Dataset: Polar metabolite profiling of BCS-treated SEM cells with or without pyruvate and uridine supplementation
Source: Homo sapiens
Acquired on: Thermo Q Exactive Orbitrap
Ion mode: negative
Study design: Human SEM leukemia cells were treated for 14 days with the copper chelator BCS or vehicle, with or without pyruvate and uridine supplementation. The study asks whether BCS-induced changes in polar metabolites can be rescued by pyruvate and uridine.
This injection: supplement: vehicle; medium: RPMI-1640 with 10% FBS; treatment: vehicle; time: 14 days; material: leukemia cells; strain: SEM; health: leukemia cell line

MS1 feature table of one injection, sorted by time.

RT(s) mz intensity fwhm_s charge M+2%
605 155.071 9.3e4 22 - -
605 539.001 8.7e4 13 1 -
605 423.058 8.5e4 17 - -
605 366.970 7.4e4 21 - -
605 138.015 6.9e4 6 - -
605 221.082 6.5e4 6 - -
605 358.994 5.5e4 13 - -
605 200.020 5.3e4 13 - -
606 502.980 2.0e5 15 1 7
607 89.024 1.2e6 51 - -
607 83.014 1.1e6 22 - -
607 584.124 2.8e5 15 1 -
607 347.043 2.8e5 10 1 -
607 164.056 2.6e5 21 - -
607 152.980 2.4e5 26 - -
607 133.014 1.8e5 21 - -
607 361.039 1.6e5 15 1 -
607 617.032 1.4e5 12 1 -
607 395.027 1.3e5 19 - -
607 487.021 1.1e5 18 - -
607 441.068 1.1e5 9 - -
607 599.019 1.1e5 12 1 11
607 377.017 9.6e4 8 - -
607 251.017 9.4e4 18 - -
607 103.040 7.8e4 33 - -
607 235.027 7.7e4 9 - -
607 428.952 7.6e4 15 - -
607 399.981 6.9e4 4 - -
607 299.039 6.6e4 17 - -
607 439.013 6.6e4 18 - -
607 583.061 5.5e4 7 - -
607 230.999 5.5e4 9 - -
608 390.036 1.2e6 19 - -
608 429.058 4.4e5 17 - -
608 601.072 7.0e4 14 - -
608 409.100 6.7e4 24 - -
608 408.987 6.0e4 18 - -
608 365.054 4.7e5 9 1 -
608 441.049 3.7e5 15 1 -
608 217.016 3.2e5 19 - -
